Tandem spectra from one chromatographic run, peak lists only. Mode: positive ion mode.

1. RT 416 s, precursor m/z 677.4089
675.369 (rel. 92)
648.434 (rel. 98)
614.565 (rel. 73)
614.368 (rel. 83)
503.269 (rel. 73)
481.269 (rel. 81)
463.235 (rel. 83)
418.200 (rel. 81)
396.422 (rel. 75)
370.253 (rel. 90)
362.809 (rel. 75)
343.210 (rel. 85)
310.161 (rel. 67)
297.270 (rel. 71)
190.992 (rel. 88)
184.889 (rel. 100)
159.077 (rel. 100)
153.128 (rel. 90)

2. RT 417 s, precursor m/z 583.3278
581.371 (rel. 95)
581.333 (rel. 100)
581.044 (rel. 60)
559.342 (rel. 69)
557.292 (rel. 85)
541.419 (rel. 55)
499.375 (rel. 98)
414.295 (rel. 81)
407.843 (rel. 63)
372.735 (rel. 69)
329.152 (rel. 68)
271.162 (rel. 69)
226.950 (rel. 61)
184.097 (rel. 52)
158.963 (rel. 84)
155.141 (rel. 89)
142.935 (rel. 58)
107.968 (rel. 84)

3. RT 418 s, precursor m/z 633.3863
631.489 (rel. 57)
612.426 (rel. 48)
596.880 (rel. 67)
559.220 (rel. 52)
556.268 (rel. 49)
547.232 (rel. 46)
525.288 (rel. 63)
506.126 (rel. 60)
412.005 (rel. 55)
385.166 (rel. 79)
383.193 (rel. 48)
371.146 (rel. 78)
357.149 (rel. 48)
318.015 (rel. 60)
278.194 (rel. 54)
226.943 (rel. 100)
225.116 (rel. 67)
184.892 (rel. 51)

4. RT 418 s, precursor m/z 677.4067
674.478 (rel. 90)
611.299 (rel. 77)
552.749 (rel. 83)
549.268 (rel. 83)
513.198 (rel. 81)
457.382 (rel. 90)
397.282 (rel. 71)
386.171 (rel. 79)
373.285 (rel. 81)
373.158 (rel. 79)
372.178 (rel. 75)
367.837 (rel. 79)
362.866 (rel. 69)
327.680 (rel. 100)
313.285 (rel. 90)
227.205 (rel. 87)
182.029 (rel. 92)
137.096 (rel. 67)

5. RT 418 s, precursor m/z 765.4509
765.447 (rel. 87)
679.793 (rel. 79)
678.103 (rel. 87)
591.398 (rel. 77)
529.387 (rel. 91)
384.799 (rel. 96)
384.023 (rel. 81)
371.161 (rel. 100)
339.145 (rel. 100)
300.853 (rel. 72)
266.954 (rel. 81)
243.947 (rel. 81)
242.854 (rel. 77)
218.913 (rel. 98)
197.001 (rel. 100)
181.975 (rel. 77)
180.986 (rel. 79)
163.152 (rel. 85)

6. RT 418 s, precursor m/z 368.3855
338.372 (rel. 81)
333.677 (rel. 100)
324.332 (rel. 77)
271.155 (rel. 85)
241.984 (rel. 43)
233.226 (rel. 62)
186.891 (rel. 45)
168.110 (rel. 96)
162.905 (rel. 98)
157.086 (rel. 85)
142.933 (rel. 45)

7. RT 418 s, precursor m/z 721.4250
719.548 (rel. 58)
719.500 (rel. 60)
719.436 (rel. 55)
718.391 (rel. 90)
565.113 (rel. 61)
559.069 (rel. 82)
479.306 (rel. 65)
465.195 (rel. 63)
378.861 (rel. 69)
342.153 (rel. 65)
340.282 (rel. 53)
236.759 (rel. 74)
235.099 (rel. 98)
226.953 (rel. 71)
225.185 (rel. 53)
188.104 (rel. 100)
187.079 (rel. 71)
147.014 (rel. 66)

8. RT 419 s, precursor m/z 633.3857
633.377 (rel. 61)
631.496 (rel. 63)
615.977 (rel. 55)
585.595 (rel. 61)
542.164 (rel. 76)
510.285 (rel. 63)
386.773 (rel. 67)
367.135 (rel. 82)
352.216 (rel. 78)
325.809 (rel. 80)
296.094 (rel. 55)
294.197 (rel. 96)
250.978 (rel. 90)
249.150 (rel. 61)
231.918 (rel. 100)
226.953 (rel. 90)
199.163 (rel. 59)
126.976 (rel. 78)

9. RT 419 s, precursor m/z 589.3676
587.518 (rel. 73)
512.341 (rel. 88)
510.289 (rel. 73)
501.899 (rel. 96)
397.234 (rel. 100)
393.208 (rel. 76)
385.940 (rel. 73)
373.165 (rel. 78)
371.222 (rel. 82)
316.204 (rel. 82)
301.132 (rel. 84)
291.194 (rel. 71)
252.877 (rel. 65)
177.130 (rel. 76)
177.090 (rel. 100)
173.077 (rel. 67)
163.075 (rel. 80)
125.940 (rel. 92)

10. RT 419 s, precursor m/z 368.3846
368.387 (rel. 96)
365.760 (rel. 56)
353.199 (rel. 69)
325.321 (rel. 26)
324.315 (rel. 83)
302.193 (rel. 54)
287.153 (rel. 46)
271.821 (rel. 33)
264.857 (rel. 59)
252.873 (rel. 69)
213.165 (rel. 85)
199.950 (rel. 85)
185.105 (rel. 48)
184.889 (rel. 89)
176.106 (rel. 74)
158.994 (rel. 76)
151.144 (rel. 78)
129.068 (rel. 100)

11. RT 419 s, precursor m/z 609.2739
607.407 (rel. 51)
605.426 (rel. 60)
473.169 (rel. 57)
459.252 (rel. 42)
440.202 (rel. 46)
366.769 (rel. 49)
357.208 (rel. 47)
337.848 (rel. 47)
329.242 (rel. 41)
302.934 (rel. 61)
282.277 (rel. 45)
275.267 (rel. 51)
271.230 (rel. 58)
232.072 (rel. 72)
224.877 (rel. 52)
195.064 (rel. 47)
184.889 (rel. 100)
152.950 (rel. 59)

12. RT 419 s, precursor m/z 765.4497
763.520 (rel. 69)
763.283 (rel. 70)
763.180 (rel. 76)
705.397 (rel. 100)
537.397 (rel. 72)
453.805 (rel. 89)
427.251 (rel. 83)
371.161 (rel. 67)
344.779 (rel. 78)
334.251 (rel. 67)
313.177 (rel. 94)
298.912 (rel. 94)
284.267 (rel. 81)
283.255 (rel. 72)
255.933 (rel. 78)
226.953 (rel. 83)
213.130 (rel. 81)
178.991 (rel. 74)

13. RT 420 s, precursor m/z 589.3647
589.361 (rel. 76)
587.691 (rel. 60)
555.315 (rel. 51)
553.829 (rel. 62)
497.340 (rel. 46)
487.334 (rel. 48)
366.243 (rel. 46)
335.212 (rel. 40)
329.227 (rel. 100)
310.325 (rel. 39)
303.225 (rel. 48)
295.129 (rel. 49)
291.207 (rel. 54)
272.185 (rel. 43)
255.182 (rel. 42)
191.066 (rel. 42)
184.893 (rel. 54)
165.084 (rel. 38)

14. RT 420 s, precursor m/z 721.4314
719.293 (rel. 87)
712.513 (rel. 67)
684.845 (rel. 60)
667.258 (rel. 70)
622.851 (rel. 77)
620.767 (rel. 65)
578.532 (rel. 60)
570.637 (rel. 58)
553.394 (rel. 83)
441.284 (rel. 77)
402.794 (rel. 58)
376.073 (rel. 67)
371.161 (rel. 83)
363.252 (rel. 58)
355.128 (rel. 60)
345.788 (rel. 100)
226.951 (rel. 63)
194.156 (rel. 58)

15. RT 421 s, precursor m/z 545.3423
477.134 (rel. 83)
469.389 (rel. 91)
461.339 (rel. 67)
435.899 (rel. 60)
385.189 (rel. 66)
362.270 (rel. 71)
361.687 (rel. 76)
313.267 (rel. 95)
313.140 (rel. 60)
304.179 (rel. 64)
283.268 (rel. 64)
210.047 (rel. 67)
194.054 (rel. 60)
184.978 (rel. 100)
151.970 (rel. 86)
142.949 (rel. 88)
136.116 (rel. 64)
112.949 (rel. 84)

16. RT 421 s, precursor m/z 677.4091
641.434 (rel. 79)
628.676 (rel. 75)
627.229 (rel. 89)
511.265 (rel. 100)
495.460 (rel. 96)
490.348 (rel. 70)
428.177 (rel. 91)
402.830 (rel. 70)
378.234 (rel. 71)
369.805 (rel. 82)
360.230 (rel. 77)
315.203 (rel. 89)
308.274 (rel. 70)
291.907 (rel. 93)
283.268 (rel. 84)
282.906 (rel. 96)
248.114 (rel. 88)
184.916 (rel. 82)

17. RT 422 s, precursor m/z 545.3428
543.389 (rel. 57)
542.452 (rel. 53)
503.376 (rel. 59)
455.354 (rel. 71)
436.390 (rel. 60)
417.147 (rel. 66)
407.232 (rel. 55)
371.161 (rel. 78)
338.866 (rel. 81)
281.756 (rel. 55)
281.112 (rel. 64)
242.108 (rel. 67)
229.006 (rel. 69)
211.064 (rel. 59)
210.042 (rel. 78)
200.175 (rel. 50)
140.833 (rel. 100)
135.009 (rel. 74)

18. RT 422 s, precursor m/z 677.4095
674.438 (rel. 75)
611.102 (rel. 69)
556.333 (rel. 80)
545.464 (rel. 69)
504.797 (rel. 73)
423.242 (rel. 90)
409.243 (rel. 80)
401.190 (rel. 82)
385.173 (rel. 73)
327.032 (rel. 73)
300.856 (rel. 84)
279.875 (rel. 71)
240.117 (rel. 75)
239.255 (rel. 76)
233.278 (rel. 67)
182.117 (rel. 75)
158.964 (rel. 100)
143.071 (rel. 67)

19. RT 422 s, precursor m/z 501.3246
481.325 (rel. 71)
477.282 (rel. 55)
437.239 (rel. 58)
350.255 (rel. 65)
332.155 (rel. 66)
325.928 (rel. 63)
323.229 (rel. 74)
236.021 (rel. 66)
226.043 (rel. 60)
209.059 (rel. 55)
185.043 (rel. 58)
169.009 (rel. 68)
167.079 (rel. 56)
123.009 (rel. 81)
121.994 (rel. 94)
121.031 (rel. 66)
107.970 (rel. 60)
101.029 (rel. 100)

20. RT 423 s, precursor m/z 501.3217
499.353 (rel. 54)
457.318 (rel. 60)
441.097 (rel. 81)
437.235 (rel. 67)
411.442 (rel. 85)
305.173 (rel. 92)
299.784 (rel. 73)
267.152 (rel. 67)
258.305 (rel. 60)
216.962 (rel. 67)
213.081 (rel. 83)
203.052 (rel. 75)
192.055 (rel. 81)
183.137 (rel. 100)
153.007 (rel. 100)
129.986 (rel. 77)
121.066 (rel. 73)
107.082 (rel. 88)

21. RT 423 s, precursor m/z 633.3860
631.339 (rel. 71)
589.034 (rel. 73)
524.052 (rel. 69)
478.897 (rel. 75)
468.360 (rel. 58)
423.987 (rel. 78)
323.193 (rel. 64)
320.957 (rel. 76)
310.280 (rel. 63)
302.139 (rel. 66)
300.063 (rel. 76)
293.829 (rel. 75)
234.279 (rel. 63)
226.968 (rel. 100)
173.080 (rel. 69)
160.106 (rel. 71)
158.969 (rel. 58)
155.948 (rel. 69)

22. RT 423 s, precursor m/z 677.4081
657.451 (rel. 94)
598.383 (rel. 83)
561.438 (rel. 96)
538.387 (rel. 85)
508.287 (rel. 87)
478.174 (rel. 94)
440.315 (rel. 83)
426.244 (rel. 92)
380.890 (rel. 94)
370.177 (rel. 94)
349.183 (rel. 89)
329.141 (rel. 83)
275.915 (rel. 92)
246.072 (rel. 96)
239.110 (rel. 83)
226.088 (rel. 98)
181.090 (rel. 87)
172.980 (rel. 100)

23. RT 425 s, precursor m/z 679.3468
677.465 (rel. 100)
666.729 (rel. 23)
647.816 (rel. 31)
620.381 (rel. 25)
538.372 (rel. 27)
509.242 (rel. 25)
472.144 (rel. 27)
453.127 (rel. 24)
448.310 (rel. 25)
400.194 (rel. 27)
392.828 (rel. 24)
352.011 (rel. 31)
323.193 (rel. 35)
310.157 (rel. 23)
257.978 (rel. 23)
219.173 (rel. 33)
174.131 (rel. 30)
107.051 (rel. 30)

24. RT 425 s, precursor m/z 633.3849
631.368 (rel. 67)
604.292 (rel. 100)
597.341 (rel. 73)
576.423 (rel. 76)
428.235 (rel. 64)
413.238 (rel. 89)
406.762 (rel. 62)
352.354 (rel. 62)
351.115 (rel. 87)
346.807 (rel. 58)
346.225 (rel. 62)
311.259 (rel. 75)
311.185 (rel. 69)
301.141 (rel. 93)
247.197 (rel. 69)
224.096 (rel. 95)
184.883 (rel. 65)
135.002 (rel. 62)

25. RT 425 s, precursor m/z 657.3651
528.310 (rel. 21)
527.301 (rel. 20)
472.237 (rel. 20)
471.233 (rel. 20)
416.173 (rel. 15)
415.170 (rel. 30)
324.189 (rel. 27)
323.186 (rel. 100)
276.040 (rel. 13)
269.127 (rel. 16)
268.129 (rel. 30)
267.122 (rel. 75)
219.170 (rel. 32)
205.129 (rel. 13)
164.116 (rel. 19)
163.111 (rel. 83)
161.080 (rel. 20)
107.051 (rel. 14)

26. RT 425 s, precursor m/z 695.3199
693.459 (rel. 83)
693.403 (rel. 41)
692.466 (rel. 100)
691.457 (rel. 49)
620.797 (rel. 50)
519.125 (rel. 42)
441.309 (rel. 49)
420.311 (rel. 48)
402.798 (rel. 54)
372.170 (rel. 42)
336.261 (rel. 49)
311.293 (rel. 47)
309.859 (rel. 58)
288.146 (rel. 49)
250.179 (rel. 44)
242.854 (rel. 46)
221.121 (rel. 42)
163.907 (rel. 67)

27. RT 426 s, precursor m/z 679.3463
677.473 (rel. 100)
674.877 (rel. 50)
663.413 (rel. 35)
533.373 (rel. 33)
522.840 (rel. 34)
477.934 (rel. 41)
447.779 (rel. 33)
427.662 (rel. 36)
405.314 (rel. 41)
401.705 (rel. 33)
371.199 (rel. 34)
324.320 (rel. 47)
320.860 (rel. 34)
283.271 (rel. 32)
269.133 (rel. 38)
200.928 (rel. 34)
197.971 (rel. 33)
149.125 (rel. 44)

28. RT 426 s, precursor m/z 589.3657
575.072 (rel. 79)
560.391 (rel. 79)
555.348 (rel. 92)
538.427 (rel. 77)
451.252 (rel. 77)
431.816 (rel. 85)
407.790 (rel. 79)
377.039 (rel. 75)
358.749 (rel. 85)
343.107 (rel. 79)
337.260 (rel. 77)
291.231 (rel. 73)
229.051 (rel. 75)
177.024 (rel. 98)
175.123 (rel. 98)
161.129 (rel. 75)
121.064 (rel. 87)
101.055 (rel. 100)

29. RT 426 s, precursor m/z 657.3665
655.374 (rel. 21)
631.008 (rel. 22)
527.294 (rel. 54)
471.231 (rel. 25)
434.193 (rel. 23)
415.181 (rel. 29)
323.185 (rel. 58)
320.864 (rel. 22)
267.123 (rel. 100)
265.100 (rel. 24)
259.169 (rel. 32)
220.178 (rel. 38)
219.169 (rel. 37)
210.085 (rel. 22)
200.787 (rel. 23)
163.112 (rel. 48)
161.081 (rel. 28)
149.059 (rel. 37)

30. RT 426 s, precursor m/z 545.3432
542.628 (rel. 61)
527.369 (rel. 77)
464.212 (rel. 71)
452.165 (rel. 100)
384.182 (rel. 67)
379.055 (rel. 57)
365.900 (rel. 64)
335.136 (rel. 72)
334.313 (rel. 90)
320.975 (rel. 62)
301.001 (rel. 79)
263.735 (rel. 98)
263.163 (rel. 67)
252.111 (rel. 56)
204.876 (rel. 64)
192.115 (rel. 80)
165.020 (rel. 79)
140.958 (rel. 61)

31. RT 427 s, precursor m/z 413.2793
408.466 (rel. 19)
397.135 (rel. 79)
383.009 (rel. 52)
378.419 (rel. 67)
375.236 (rel. 54)
370.939 (rel. 71)
327.306 (rel. 83)
315.179 (rel. 98)
306.220 (rel. 48)
277.175 (rel. 73)
188.967 (rel. 65)
167.051 (rel. 100)
165.051 (rel. 92)
135.006 (rel. 60)
128.935 (rel. 96)

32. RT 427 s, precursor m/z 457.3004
457.304 (rel. 61)
455.192 (rel. 63)
433.203 (rel. 69)
417.220 (rel. 76)
339.320 (rel. 72)
338.196 (rel. 19)
262.131 (rel. 44)
203.066 (rel. 70)
184.897 (rel. 85)
181.953 (rel. 100)
173.129 (rel. 67)

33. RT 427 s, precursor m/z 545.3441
543.175 (rel. 64)
480.474 (rel. 60)
477.087 (rel. 64)
469.217 (rel. 69)
385.240 (rel. 73)
376.278 (rel. 64)
355.271 (rel. 67)
342.654 (rel. 69)
311.290 (rel. 100)
295.687 (rel. 87)
277.739 (rel. 93)
267.133 (rel. 73)
193.055 (rel. 89)
163.108 (rel. 71)
131.086 (rel. 84)
129.988 (rel. 62)
109.093 (rel. 87)
100.971 (rel. 75)

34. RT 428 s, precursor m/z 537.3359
535.324 (rel. 71)
534.335 (rel. 45)
455.778 (rel. 68)
452.424 (rel. 67)
431.809 (rel. 56)
423.211 (rel. 49)
375.325 (rel. 46)
336.073 (rel. 46)
329.022 (rel. 48)
310.182 (rel. 43)
282.294 (rel. 42)
267.269 (rel. 57)
236.168 (rel. 57)
184.894 (rel. 100)
155.178 (rel. 50)
136.070 (rel. 48)
127.032 (rel. 55)
121.094 (rel. 48)

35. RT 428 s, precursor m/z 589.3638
587.569 (rel. 69)
587.396 (rel. 100)
586.607 (rel. 69)
574.228 (rel. 65)
555.869 (rel. 71)
525.301 (rel. 82)
509.270 (rel. 71)
370.318 (rel. 65)
369.794 (rel. 64)
304.263 (rel. 65)
255.943 (rel. 62)
241.198 (rel. 80)
213.113 (rel. 65)
182.897 (rel. 60)
175.031 (rel. 82)
135.004 (rel. 67)
117.092 (rel. 75)
99.079 (rel. 82)

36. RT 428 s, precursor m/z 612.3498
609.341 (rel. 100)
566.343 (rel. 32)
549.319 (rel. 32)
514.669 (rel. 59)
508.901 (rel. 35)
487.343 (rel. 34)
413.218 (rel. 32)
407.276 (rel. 32)
338.156 (rel. 36)
332.217 (rel. 34)
331.217 (rel. 36)
282.271 (rel. 32)
279.153 (rel. 32)
275.026 (rel. 32)
266.928 (rel. 35)
255.065 (rel. 41)
229.078 (rel. 42)
141.100 (rel. 32)

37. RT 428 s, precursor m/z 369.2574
312.327 (rel. 37)
310.662 (rel. 48)
309.194 (rel. 70)
287.052 (rel. 100)
255.183 (rel. 43)
215.163 (rel. 70)
195.137 (rel. 100)
166.889 (rel. 41)
106.072 (rel. 83)

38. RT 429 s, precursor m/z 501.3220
484.470 (rel. 41)
452.136 (rel. 34)
451.942 (rel. 41)
421.115 (rel. 46)
364.984 (rel. 39)
254.976 (rel. 50)
229.102 (rel. 47)
185.886 (rel. 42)
184.888 (rel. 35)
181.124 (rel. 43)
179.069 (rel. 56)
171.101 (rel. 38)
171.023 (rel. 36)
166.086 (rel. 39)
165.090 (rel. 100)
151.077 (rel. 43)
138.999 (rel. 41)
123.007 (rel. 33)

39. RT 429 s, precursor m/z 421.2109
419.267 (rel. 63)
381.142 (rel. 43)
362.244 (rel. 60)
309.128 (rel. 100)
281.145 (rel. 40)
267.162 (rel. 44)
243.211 (rel. 52)
241.087 (rel. 63)
211.782 (rel. 49)
201.041 (rel. 44)
184.883 (rel. 40)
154.992 (rel. 68)
153.052 (rel. 87)
149.026 (rel. 65)
137.005 (rel. 51)
133.064 (rel. 57)
127.039 (rel. 48)
125.060 (rel. 49)

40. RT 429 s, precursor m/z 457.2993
445.152 (rel. 59)
441.803 (rel. 61)
386.190 (rel. 59)
371.196 (rel. 51)
371.154 (rel. 43)
348.752 (rel. 62)
342.904 (rel. 64)
286.203 (rel. 34)
281.115 (rel. 57)
279.117 (rel. 47)
252.874 (rel. 39)
239.892 (rel. 42)
229.174 (rel. 59)
222.906 (rel. 47)
221.074 (rel. 34)
198.927 (rel. 62)
184.889 (rel. 100)
159.831 (rel. 45)

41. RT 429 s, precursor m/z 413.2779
411.476 (rel. 63)
411.351 (rel. 67)
411.302 (rel. 59)
393.290 (rel. 63)
371.138 (rel. 47)
277.974 (rel. 43)
259.249 (rel. 84)
242.284 (rel. 71)
220.028 (rel. 76)
212.013 (rel. 55)
201.041 (rel. 88)
195.067 (rel. 65)
156.948 (rel. 96)
153.051 (rel. 100)
147.079 (rel. 90)
140.998 (rel. 76)
125.060 (rel. 53)
121.101 (rel. 86)

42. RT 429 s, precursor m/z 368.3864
366.670 (rel. 85)
320.170 (rel. 88)
310.154 (rel. 50)
283.258 (rel. 58)
250.960 (rel. 81)
210.252 (rel. 83)
200.866 (rel. 94)
161.127 (rel. 100)
124.129 (rel. 23)
114.092 (rel. 96)

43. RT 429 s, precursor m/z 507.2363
505.330 (rel. 93)
425.287 (rel. 36)
367.097 (rel. 44)
335.272 (rel. 36)
335.147 (rel. 41)
223.146 (rel. 33)
204.046 (rel. 38)
197.081 (rel. 100)
179.071 (rel. 53)
161.064 (rel. 36)
152.078 (rel. 33)
151.077 (rel. 40)
137.107 (rel. 33)
135.949 (rel. 33)
121.062 (rel. 35)
108.994 (rel. 44)
107.087 (rel. 42)
103.054 (rel. 33)

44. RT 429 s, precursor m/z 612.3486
612.352 (rel. 41)
610.576 (rel. 37)
610.334 (rel. 100)
609.334 (rel. 88)
571.351 (rel. 40)
472.291 (rel. 44)
425.082 (rel. 49)
389.247 (rel. 40)
299.057 (rel. 46)
270.978 (rel. 45)
249.172 (rel. 39)
237.151 (rel. 39)
224.892 (rel. 56)
197.082 (rel. 53)
174.996 (rel. 39)
133.986 (rel. 44)
131.084 (rel. 39)
121.064 (rel. 41)

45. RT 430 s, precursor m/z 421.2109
389.176 (rel. 26)
340.190 (rel. 27)
336.183 (rel. 27)
310.231 (rel. 26)
310.133 (rel. 33)
309.137 (rel. 46)
226.127 (rel. 31)
199.031 (rel. 32)
196.161 (rel. 39)
173.012 (rel. 27)
171.135 (rel. 32)
171.067 (rel. 28)
168.893 (rel. 26)
161.977 (rel. 29)
155.037 (rel. 25)
154.055 (rel. 48)
153.054 (rel. 100)
125.060 (rel. 31)

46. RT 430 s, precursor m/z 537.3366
527.694 (rel. 65)
462.268 (rel. 48)
424.217 (rel. 48)
406.181 (rel. 48)
381.803 (rel. 73)
371.158 (rel. 53)
323.132 (rel. 50)
313.080 (rel. 71)
283.228 (rel. 73)
282.275 (rel. 50)
277.132 (rel. 55)
254.186 (rel. 58)
252.883 (rel. 58)
177.133 (rel. 74)
162.056 (rel. 100)
142.938 (rel. 50)
132.054 (rel. 61)
95.085 (rel. 52)

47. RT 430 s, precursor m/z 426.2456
424.471 (rel. 77)
423.942 (rel. 20)
337.662 (rel. 52)
336.157 (rel. 68)
335.151 (rel. 62)
309.268 (rel. 57)
260.883 (rel. 21)
251.038 (rel. 82)
229.196 (rel. 100)
195.101 (rel. 73)
155.069 (rel. 66)
154.950 (rel. 88)
123.133 (rel. 82)

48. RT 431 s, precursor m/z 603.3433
568.036 (rel. 69)
562.873 (rel. 89)
557.438 (rel. 70)
487.322 (rel. 82)
389.970 (rel. 76)
348.863 (rel. 76)
306.165 (rel. 100)
267.087 (rel. 70)
238.056 (rel. 89)
234.151 (rel. 70)
229.998 (rel. 80)
219.072 (rel. 76)
197.009 (rel. 70)
182.997 (rel. 74)
180.999 (rel. 70)
177.127 (rel. 91)
142.156 (rel. 76)
132.056 (rel. 82)

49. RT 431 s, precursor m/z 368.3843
334.150 (rel. 76)
324.271 (rel. 49)
309.195 (rel. 85)
288.704 (rel. 9)
282.265 (rel. 65)
234.931 (rel. 45)
212.823 (rel. 24)
203.881 (rel. 67)
188.989 (rel. 80)
185.021 (rel. 85)
168.010 (rel. 100)
147.110 (rel. 80)
140.080 (rel. 58)
139.008 (rel. 73)

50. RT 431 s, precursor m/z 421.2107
406.205 (rel. 21)
362.234 (rel. 34)
361.231 (rel. 30)
312.134 (rel. 19)
305.180 (rel. 25)
284.808 (rel. 20)
221.062 (rel. 21)
215.113 (rel. 23)
171.063 (rel. 61)
167.002 (rel. 28)
153.054 (rel. 100)
149.022 (rel. 22)
125.060 (rel. 63)
112.012 (rel. 19)
110.918 (rel. 18)
109.062 (rel. 21)
108.053 (rel. 19)
97.076 (rel. 22)

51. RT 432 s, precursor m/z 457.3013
455.494 (rel. 52)
455.329 (rel. 63)
455.244 (rel. 81)
437.223 (rel. 56)
391.146 (rel. 50)
371.170 (rel. 79)
328.185 (rel. 65)
327.000 (rel. 45)
323.358 (rel. 66)
316.155 (rel. 56)
286.217 (rel. 44)
261.909 (rel. 63)
246.212 (rel. 68)
234.115 (rel. 100)
184.890 (rel. 73)
175.104 (rel. 58)
154.119 (rel. 73)
140.118 (rel. 56)

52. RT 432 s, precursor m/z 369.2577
366.407 (rel. 25)
324.322 (rel. 100)
312.285 (rel. 29)
277.146 (rel. 28)
273.250 (rel. 15)
254.284 (rel. 38)
235.123 (rel. 30)
222.930 (rel. 28)
214.114 (rel. 41)
169.035 (rel. 42)
148.118 (rel. 50)
143.085 (rel. 32)

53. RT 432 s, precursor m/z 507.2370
505.326 (rel. 49)
504.331 (rel. 69)
490.468 (rel. 53)
463.231 (rel. 50)
441.314 (rel. 43)
419.338 (rel. 44)
396.160 (rel. 47)
392.197 (rel. 38)
375.322 (rel. 36)
357.059 (rel. 36)
332.181 (rel. 45)
276.116 (rel. 49)
264.068 (rel. 36)
223.102 (rel. 46)
206.001 (rel. 46)
197.078 (rel. 100)
161.064 (rel. 45)
122.067 (rel. 55)

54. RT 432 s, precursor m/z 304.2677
288.156 (rel. 50)
282.027 (rel. 6)
272.149 (rel. 54)
226.990 (rel. 19)
212.240 (rel. 100)
173.200 (rel. 41)
153.076 (rel. 56)

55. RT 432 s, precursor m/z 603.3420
551.977 (rel. 64)
538.396 (rel. 75)
533.355 (rel. 61)
505.263 (rel. 71)
498.451 (rel. 61)
481.186 (rel. 76)
461.067 (rel. 73)
372.174 (rel. 80)
225.935 (rel. 100)
225.158 (rel. 93)
217.050 (rel. 81)
215.982 (rel. 69)
214.994 (rel. 68)
210.998 (rel. 75)
195.001 (rel. 66)
178.994 (rel. 69)
164.987 (rel. 64)
129.986 (rel. 61)

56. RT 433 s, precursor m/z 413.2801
398.866 (rel. 44)
344.668 (rel. 40)
315.073 (rel. 91)
306.046 (rel. 43)
297.281 (rel. 48)
297.171 (rel. 52)
231.070 (rel. 59)
222.096 (rel. 47)
220.994 (rel. 45)
201.950 (rel. 44)
192.187 (rel. 56)
181.959 (rel. 68)
171.075 (rel. 61)
165.095 (rel. 51)
158.105 (rel. 57)
153.054 (rel. 100)
135.120 (rel. 75)
111.966 (rel. 51)

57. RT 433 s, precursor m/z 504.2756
502.368 (rel. 29)
501.389 (rel. 100)
463.180 (rel. 28)
394.415 (rel. 27)
393.217 (rel. 27)
390.186 (rel. 55)
330.171 (rel. 29)
236.119 (rel. 44)
197.078 (rel. 41)
194.123 (rel. 27)
181.124 (rel. 84)
163.106 (rel. 29)
145.817 (rel. 27)
139.117 (rel. 37)
135.083 (rel. 40)
128.060 (rel. 29)
111.077 (rel. 32)
97.100 (rel. 29)

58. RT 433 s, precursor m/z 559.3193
557.499 (rel. 59)
557.452 (rel. 50)
557.395 (rel. 67)
538.173 (rel. 100)
513.388 (rel. 76)
511.365 (rel. 59)
466.342 (rel. 50)
431.201 (rel. 62)
403.266 (rel. 91)
390.324 (rel. 62)
359.145 (rel. 50)
352.243 (rel. 66)
336.227 (rel. 66)
302.146 (rel. 79)
227.151 (rel. 83)
216.090 (rel. 62)
184.889 (rel. 53)
140.080 (rel. 64)

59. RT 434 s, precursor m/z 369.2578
364.095 (rel. 37)
343.078 (rel. 100)
327.133 (rel. 63)
325.325 (rel. 48)
324.316 (rel. 52)
293.130 (rel. 48)
281.029 (rel. 59)
161.132 (rel. 76)
159.118 (rel. 52)
148.118 (rel. 57)

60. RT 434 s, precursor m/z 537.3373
537.337 (rel. 70)
535.317 (rel. 100)
518.301 (rel. 41)
461.250 (rel. 34)
425.209 (rel. 34)
425.172 (rel. 44)
423.198 (rel. 69)
339.985 (rel. 62)
301.057 (rel. 36)
266.148 (rel. 33)
254.240 (rel. 34)
250.887 (rel. 40)
242.839 (rel. 34)
219.140 (rel. 33)
216.921 (rel. 61)
184.897 (rel. 33)
128.953 (rel. 39)
104.998 (rel. 41)

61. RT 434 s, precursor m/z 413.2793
409.460 (rel. 58)
396.445 (rel. 98)
395.440 (rel. 74)
385.225 (rel. 68)
372.164 (rel. 74)
366.400 (rel. 68)
325.070 (rel. 50)
314.088 (rel. 68)
279.976 (rel. 62)
256.239 (rel. 82)
236.927 (rel. 90)
204.171 (rel. 94)
173.106 (rel. 76)
159.057 (rel. 74)
147.959 (rel. 82)
135.115 (rel. 100)
123.116 (rel. 68)
101.914 (rel. 96)

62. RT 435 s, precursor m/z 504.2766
502.368 (rel. 46)
501.343 (rel. 75)
469.342 (rel. 45)
444.302 (rel. 46)
442.293 (rel. 60)
441.348 (rel. 51)
392.206 (rel. 54)
376.182 (rel. 45)
372.174 (rel. 46)
338.156 (rel. 45)
332.199 (rel. 44)
284.798 (rel. 59)
254.140 (rel. 48)
249.110 (rel. 47)
237.111 (rel. 51)
236.129 (rel. 100)
234.107 (rel. 53)
218.113 (rel. 44)

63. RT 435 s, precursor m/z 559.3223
557.494 (rel. 64)
556.550 (rel. 57)
556.348 (rel. 67)
556.076 (rel. 70)
537.841 (rel. 74)
473.334 (rel. 56)
414.862 (rel. 70)
339.346 (rel. 51)
288.173 (rel. 61)
273.135 (rel. 64)
269.232 (rel. 59)
245.149 (rel. 64)
241.158 (rel. 54)
226.953 (rel. 100)
184.889 (rel. 66)
182.905 (rel. 77)
180.133 (rel. 56)
175.110 (rel. 52)

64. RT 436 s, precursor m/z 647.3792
643.468 (rel. 3)
615.237 (rel. 3)
596.987 (rel. 3)
562.392 (rel. 3)
391.307 (rel. 7)
353.228 (rel. 4)
337.225 (rel. 3)
336.221 (rel. 26)
335.218 (rel. 100)
316.152 (rel. 5)
290.977 (rel. 4)
223.189 (rel. 3)
223.096 (rel. 4)
207.116 (rel. 3)
151.137 (rel. 4)
143.093 (rel. 4)
127.880 (rel. 3)
121.019 (rel. 4)

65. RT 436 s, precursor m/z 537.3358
535.305 (rel. 78)
509.104 (rel. 86)
477.321 (rel. 68)
457.740 (rel. 81)
407.195 (rel. 76)
399.180 (rel. 86)
383.302 (rel. 76)
346.770 (rel. 58)
318.183 (rel. 68)
299.302 (rel. 78)
284.808 (rel. 66)
284.325 (rel. 68)
255.237 (rel. 63)
213.076 (rel. 63)
194.820 (rel. 92)
184.892 (rel. 78)
177.003 (rel. 100)
137.063 (rel. 63)

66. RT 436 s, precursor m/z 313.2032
297.120 (rel. 10)
284.123 (rel. 14)
268.253 (rel. 14)
208.131 (rel. 12)
183.102 (rel. 14)
136.135 (rel. 4)
135.041 (rel. 16)
127.039 (rel. 69)
117.068 (rel. 13)
100.042 (rel. 8)
99.044 (rel. 100)

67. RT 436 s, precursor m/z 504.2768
502.114 (rel. 36)
501.432 (rel. 26)
501.377 (rel. 32)
437.156 (rel. 27)
392.205 (rel. 41)
391.189 (rel. 30)
332.183 (rel. 34)
330.166 (rel. 30)
315.239 (rel. 25)
254.126 (rel. 26)
249.097 (rel. 30)
248.093 (rel. 26)
247.097 (rel. 38)
236.127 (rel. 100)
216.099 (rel. 62)
190.123 (rel. 70)
162.999 (rel. 26)
140.010 (rel. 30)

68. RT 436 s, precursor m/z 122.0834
120.081 (rel. 45)
107.073 (rel. 100)
106.063 (rel. 30)

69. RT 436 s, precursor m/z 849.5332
808.999 (rel. 7)
808.012 (rel. 21)
561.189 (rel. 8)
539.467 (rel. 7)
539.399 (rel. 8)
538.394 (rel. 57)
537.396 (rel. 100)
536.812 (rel. 8)
535.918 (rel. 9)
500.123 (rel. 8)
493.036 (rel. 8)
491.138 (rel. 7)
474.283 (rel. 7)
421.263 (rel. 8)
359.805 (rel. 8)
336.238 (rel. 7)
335.217 (rel. 16)
233.968 (rel. 8)

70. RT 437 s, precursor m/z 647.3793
601.249 (rel. 6)
547.498 (rel. 5)
409.259 (rel. 5)
348.280 (rel. 6)
338.314 (rel. 6)
337.232 (rel. 6)
337.110 (rel. 6)
336.225 (rel. 38)
335.278 (rel. 6)
335.218 (rel. 100)
335.027 (rel. 6)
332.261 (rel. 5)
307.074 (rel. 5)
258.145 (rel. 5)
216.111 (rel. 7)
191.127 (rel. 6)
137.021 (rel. 6)
125.082 (rel. 6)

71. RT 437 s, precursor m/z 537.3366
535.317 (rel. 100)
505.361 (rel. 58)
413.319 (rel. 81)
365.197 (rel. 63)
332.359 (rel. 93)
264.269 (rel. 77)
254.249 (rel. 61)
250.950 (rel. 65)
246.088 (rel. 68)
191.173 (rel. 65)
184.900 (rel. 67)
178.034 (rel. 67)
164.096 (rel. 56)
159.080 (rel. 84)
152.048 (rel. 84)
140.104 (rel. 67)
139.970 (rel. 60)
131.088 (rel. 86)

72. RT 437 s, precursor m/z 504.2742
501.372 (rel. 60)
445.304 (rel. 82)
444.306 (rel. 91)
388.261 (rel. 43)
318.129 (rel. 38)
296.331 (rel. 39)
254.142 (rel. 50)
236.128 (rel. 100)
226.166 (rel. 36)
208.131 (rel. 36)
206.158 (rel. 37)
190.121 (rel. 63)
184.890 (rel. 37)
179.106 (rel. 45)
163.115 (rel. 62)
162.126 (rel. 69)
159.093 (rel. 37)
145.099 (rel. 38)

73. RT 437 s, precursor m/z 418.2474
400.195 (rel. 37)
374.147 (rel. 30)
360.070 (rel. 38)
356.206 (rel. 36)
309.128 (rel. 34)
306.155 (rel. 37)
265.727 (rel. 15)
263.128 (rel. 32)
249.993 (rel. 46)
238.176 (rel. 13)
206.962 (rel. 32)
155.141 (rel. 21)
153.056 (rel. 100)
152.953 (rel. 43)
147.964 (rel. 38)
133.087 (rel. 40)
105.074 (rel. 55)
104.962 (rel. 37)

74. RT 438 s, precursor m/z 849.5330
841.414 (rel. 6)
808.013 (rel. 21)
665.820 (rel. 7)
592.202 (rel. 6)
563.990 (rel. 6)
539.390 (rel. 8)
538.401 (rel. 34)
537.393 (rel. 100)
535.324 (rel. 6)
453.136 (rel. 6)
449.293 (rel. 6)
432.935 (rel. 6)
412.757 (rel. 6)
393.033 (rel. 7)
389.184 (rel. 7)
372.198 (rel. 7)
335.216 (rel. 6)
303.077 (rel. 6)

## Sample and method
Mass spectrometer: maXis
Method: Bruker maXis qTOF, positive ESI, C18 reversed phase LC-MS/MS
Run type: standard
Material: natural product library compound MLS000736497
Dataset: NIH Natural Products Library
Accession: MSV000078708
